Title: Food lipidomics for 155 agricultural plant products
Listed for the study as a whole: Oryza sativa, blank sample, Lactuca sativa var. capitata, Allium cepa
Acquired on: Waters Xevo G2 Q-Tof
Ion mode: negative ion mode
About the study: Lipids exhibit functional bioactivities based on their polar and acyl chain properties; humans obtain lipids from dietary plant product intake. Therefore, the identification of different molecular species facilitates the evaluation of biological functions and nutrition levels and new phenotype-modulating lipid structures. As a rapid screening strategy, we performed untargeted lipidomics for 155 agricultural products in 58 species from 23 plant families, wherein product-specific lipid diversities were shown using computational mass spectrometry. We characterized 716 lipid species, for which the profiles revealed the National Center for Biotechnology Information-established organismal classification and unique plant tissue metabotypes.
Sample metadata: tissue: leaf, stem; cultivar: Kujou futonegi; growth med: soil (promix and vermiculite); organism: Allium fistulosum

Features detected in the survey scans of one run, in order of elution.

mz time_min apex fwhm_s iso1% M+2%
205.9353 13.48 2.3e2 2 - -
189.8583 13.49 4.8e2 1 - -
318.7191 13.49 2.7e2 1 - -
322.7179 13.49 4.2e2 3 - -
221.8441 13.49 2.7e2 2 - -
166.9111 13.50 3.4e2 1 - -
123.0564 13.51 2.1e2 3 - -
174.9561 13.52 4.3e2 7 - -
162.9850 13.53 2.2e2 3 - -
106.0417 13.53 6.1e2 1 - -
136.8655 13.54 4.0e2 1 - -
184.9201 13.54 2.8e2 2 - -
210.8963 13.55 2.6e2 2 - -
320.7182 13.55 3.3e2 4 - -
142.8765 13.56 4.7e2 1 - -
112.9973 13.56 3.2e2 2 - -
137.0348 13.56 2.5e2 2 - -
136.8636 13.57 4.2e2 4 - -
695.4632 13.57 2.0e2 6 - -
234.7589 13.57 3.1e2 3 - -
278.7306 13.57 3.0e2 2 - -
102.9487 13.57 2.3e2 1 - -
280.7409 13.57 2.1e2 3 - -
144.8835 13.58 2.6e2 2 - -
184.9181 13.58 2.2e2 3 - -
219.8442 13.59 5.2e2 3 - -
203.9399 13.59 2.6e2 4 - -
174.9605 13.60 2.2e2 2 - -
109.0399 13.61 7.7e2 4 - -
160.8418 13.61 3.0e2 4 - -
276.7425 13.61 3.3e2 3 - -
162.8393 13.61 2.5e2 4 - -
195.8108 13.61 2.3e2 1 - -
210.9490 13.62 7.0e2 4 - -
146.9403 13.62 2.0e2 4 - -
322.7124 13.63 5.8e2 2 - -
232.7677 13.63 4.1e2 2 - -
174.9549 13.63 2.3e2 2 - -
232.7620 13.63 5.9e2 2 - -
221.8416 13.63 2.6e2 3 - -
106.0405 13.63 2.2e2 4 - -
320.7193 13.64 3.0e2 2 - -
137.0102 13.65 4.2e2 6 - -
197.8093 13.65 2.8e2 3 - -
136.8634 13.65 2.8e2 3 - -
142.8823 13.65 1.9e2 2 - -
219.8426 13.65 4.8e2 2 - -
205.9346 13.65 3.7e2 2 - -
168.9058 13.65 2.0e2 2 - -
303.9432 13.66 2.4e2 2 - -
234.7630 13.67 3.1e2 4 - -
232.7677 13.67 3.1e2 3 - -
144.8812 13.68 2.4e2 5 - -
162.8415 13.68 2.2e2 2 - -
178.9829 13.68 3.3e2 3 - -
256.9512 13.68 2.1e2 3 - -
168.9104 13.68 2.4e2 2 - -
142.8826 13.68 2.0e2 1 - -
184.9146 13.69 2.3e2 2 - -
180.8374 13.69 6.4e2 3 - -
106.0396 13.69 3.1e2 2 - -
230.7638 13.70 2.0e2 3 - -
210.9538 13.70 5.3e2 1 - -
136.8668 13.70 3.8e2 3 - -
221.8417 13.70 2.8e2 2 - -
160.8359 13.70 1.9e2 2 - -
141.8724 13.71 3.2e2 2 - -
278.7385 13.71 3.2e2 5 - -
322.7139 13.72 3.8e2 5 - -
146.9370 13.72 3.6e2 2 - -
187.8646 13.73 3.1e2 3 - -
160.8411 13.73 2.3e2 1 - -
178.9759 13.73 4.4e2 3 - -
234.7588 13.74 2.6e2 2 - -
142.8811 13.74 2.2e2 2 - -
180.9218 13.75 5.8e2 1 - -
182.9238 13.75 7.4e2 3 - -
276.7436 13.75 5.0e2 2 - -
205.9385 13.76 4.2e2 3 - -
136.8657 13.76 3.2e2 2 - -
219.8464 13.76 3.5e2 2 - -
322.7168 13.76 2.9e2 1 - -
146.9651 13.76 2.2e2 2 - -
180.8399 13.77 7.2e2 10 - -
184.9498 13.77 5.5e2 1 - -
162.8430 13.78 2.9e2 1 - -
206.9763 13.78 2.5e2 1 - -
142.8834 13.78 2.2e2 1 - -
278.7402 13.79 4.1e2 2 - -
162.8381 13.79 3.0e2 2 - -
146.9370 13.80 2.2e2 3 - -
136.8610 13.80 6.4e2 1 - -
144.8812 13.81 4.0e2 2 - -
174.9551 13.81 3.4e2 2 - -
210.9527 13.82 5.2e2 3 - -
178.9761 13.83 3.8e2 1 - -
210.9507 13.84 6.1e2 6 - -
320.7247 13.84 2.5e2 2 - -
160.8407 13.84 2.1e2 6 - -
106.0417 13.85 2.2e2 2 - -
252.9908 13.85 3.4e2 3 - -
205.9376 13.85 2.1e2 2 - -
182.9221 13.86 6.7e2 4 - -
168.8936 13.86 3.7e2 2 - -
278.7383 13.87 3.0e2 3 - -
136.8650 13.87 3.8e2 2 - -
184.9192 13.88 3.3e2 3 - -
341.0500 13.88 3.1e2 4 - -
166.9080 13.88 4.3e2 2 - -
162.8402 13.88 4.5e2 1 - -
174.9556 13.88 2.5e2 3 - -
106.0384 13.89 5.4e2 2 - -
197.8114 13.89 4.2e2 3 - -
320.7075 13.89 6.7e2 1 - -
144.8786 13.90 5.5e2 2 - -
187.8635 13.90 4.0e2 2 - -
255.8207 13.90 2.9e2 3 - -
160.8443 13.90 2.3e2 2 - -
219.8447 13.90 5.1e2 1 - -
197.8047 13.90 2.3e2 2 - -
182.9194 13.91 6.2e2 2 - -
122.0362 13.91 2.8e2 2 - -
195.8118 13.91 2.5e2 2 - -
137.0368 13.91 1.9e2 2 - -
137.0129 13.92 3.5e2 1 - -
234.7635 13.92 3.6e2 2 - -
206.9756 13.92 3.1e2 3 - -
134.8659 13.93 7.9e2 5 - -
178.9808 13.93 3.4e2 2 - -
189.8602 13.93 3.1e2 2 - -
276.7408 13.94 4.0e2 3 - -
322.7117 13.94 3.4e2 2 - -
106.0409 13.94 2.7e2 3 - -
166.9096 13.94 2.4e2 1 - -
134.0354 13.94 2.2e2 4 - -
180.8403 13.94 7.8e2 4 - -
320.7133 13.96 6.8e2 2 - -
136.8610 13.96 6.7e2 1 - -
142.8829 13.97 2.6e2 1 - -
144.8820 13.97 2.5e2 6 - -
109.0405 13.97 8.2e2 4 - -
178.9771 13.97 3.2e2 4 - -
276.7466 13.98 4.2e2 1 - -
206.9723 13.98 3.5e2 3 - -
278.7383 13.98 2.2e2 3 - -
223.8397 13.99 4.5e2 2 - -
221.8429 14.00 3.7e2 2 - -
320.7178 14.00 3.4e2 1 - -
134.8673 14.00 6.3e2 5 - -
184.9181 14.01 3.0e2 2 - -
136.8642 14.01 3.8e2 2 - -
123.0544 14.01 3.0e2 2 - -
197.8073 14.02 4.4e2 1 - -
206.9755 14.02 3.3e2 3 - -
107.0226 14.02 2.4e2 3 - -
137.0404 14.02 2.1e2 2 - -
219.8437 14.03 5.2e2 5 - -
299.0013 14.03 3.0e2 2 - -
162.8361 14.03 3.0e2 2 - -
206.9709 14.03 2.6e2 2 - -
221.8372 14.03 2.7e2 2 - -
137.0061 14.04 2.6e2 1 - -
278.7333 14.04 2.1e2 2 - -
162.8416 14.04 4.3e2 1 - -
195.8087 14.04 2.5e2 3 - -
142.8837 14.05 2.9e2 3 - -
324.7169 14.05 2.2e2 1 - -
123.0590 14.05 2.0e2 4 - -
106.0423 14.06 2.7e2 4 - -
295.0485 14.06 2.3e2 2 - -
182.9208 14.07 5.7e2 6 - -
162.8416 14.08 3.9e2 1 - -
221.8443 14.08 3.5e2 2 - -
210.9515 14.09 6.9e2 3 - -
136.8623 14.09 3.7e2 5 - -
109.0370 14.09 2.8e2 2 - -
303.9406 14.09 2.0e2 2 - -
203.9344 14.10 2.2e2 2 - -
148.0461 14.10 2.8e2 2 - -
322.7241 14.10 4.0e2 1 - -
221.8473 14.10 3.8e2 3 - -
195.8126 14.11 3.0e2 2 - -
180.9216 14.12 6.6e2 3 - -
144.8817 14.12 3.7e2 2 - -
109.0406 14.12 8.2e2 2 - -
160.8442 14.12 2.6e2 3 - -
278.7421 14.12 2.0e2 2 - -
125.8741 14.12 2.0e2 3 - -
210.9495 14.13 7.2e2 3 - -
197.8089 14.13 3.0e2 2 - -
189.8564 14.13 2.1e2 1 - -
187.8626 14.13 2.3e2 3 - -
182.9210 14.15 6.3e2 7 - -
146.9380 14.15 2.3e2 1 - -
189.8602 14.15 2.5e2 1 - -
141.8671 14.15 2.0e2 2 - -
166.9116 14.16 2.9e2 2 - -
123.0567 14.16 2.7e2 3 - -
261.8961 14.16 2.5e2 2 - -
195.8098 14.16 2.3e2 3 - -
